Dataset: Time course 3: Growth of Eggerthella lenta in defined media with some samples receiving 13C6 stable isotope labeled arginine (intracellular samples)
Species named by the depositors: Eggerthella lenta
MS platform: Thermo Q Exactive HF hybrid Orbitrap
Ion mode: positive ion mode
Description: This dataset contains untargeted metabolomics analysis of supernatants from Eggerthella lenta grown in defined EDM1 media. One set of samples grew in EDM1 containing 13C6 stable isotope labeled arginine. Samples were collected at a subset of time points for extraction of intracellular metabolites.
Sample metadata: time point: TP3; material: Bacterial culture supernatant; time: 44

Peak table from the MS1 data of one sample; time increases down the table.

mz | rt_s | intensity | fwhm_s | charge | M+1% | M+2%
550.9985 | 516 | 5.3e4 | 4 | - | - | -
374.0507 | 516 | 4.8e4 | 2 | - | - | -
164.1297 | 516 | 4.7e4 | 2 | - | - | -
159.0766 | 516 | 7.6e5 | 4 | - | - | -
175.1192 | 516 | 4.3e5 | 6 | 1 | 5 | -
190.1192 | 516 | 2.8e5 | 4 | - | - | -
240.1829 | 516 | 1.2e5 | 6 | - | - | -
451.0528 | 516 | 8.3e4 | 4 | - | - | -
529.0167 | 516 | 6.0e4 | 4 | - | - | -
78.0422 | 516 | 5.4e4 | 4 | - | - | -
276.0046 | 516 | 4.9e4 | 2 | - | - | -
110.0713 | 516 | 4.6e4 | 6 | - | - | -
239.1801 | 517 | 2.1e5 | 5 | - | - | -
251.1821 | 517 | 1.4e5 | 4 | - | - | -
254.1908 | 517 | 8.2e4 | 3 | - | - | -
239.1860 | 517 | 4.5e4 | 5 | - | - | -
305.2287 | 517 | 3.1e5 | 3 | - | - | -
191.1216 | 518 | 7.0e4 | 3 | - | - | -
414.0186 | 518 | 6.2e4 | 6 | - | - | -
205.9747 | 519 | 1.7e5 | 8 | - | - | -
267.2023 | 519 | 9.1e4 | 4 | - | - | -
196.1836 | 519 | 7.1e4 | 11 | - | - | -
257.9466 | 519 | 5.9e4 | 6 | - | - | -
165.0637 | 519 | 5.2e4 | 5 | - | - | -
150.0140 | 519 | 3.3e5 | 8 | - | - | -
196.1801 | 519 | 1.8e5 | 13 | - | - | -
215.1054 | 519 | 1.1e5 | 7 | - | - | -
250.1778 | 519 | 7.2e4 | 29 | - | - | -
196.1528 | 519 | 6.6e4 | 8 | - | - | -
200.0859 | 519 | 6.1e4 | 2 | - | - | -
127.0728 | 519 | 4.6e4 | 11 | - | - | -
227.9569 | 520 | 1.3e5 | 3 | - | - | -
125.0711 | 520 | 1.1e5 | 51 | - | - | -
269.1558 | 520 | 1.1e5 | 3 | - | - | -
142.9482 | 520 | 8.1e4 | 8 | - | - | -
214.1294 | 520 | 5.8e4 | 5 | - | - | -
136.0217 | 520 | 5.5e4 | 49 | - | - | -
77.0389 | 521 | 6.9e5 | 6 | - | - | -
260.1873 | 521 | 2.0e5 | 5 | - | - | -
113.9638 | 521 | 1.1e5 | 7 | - | - | -
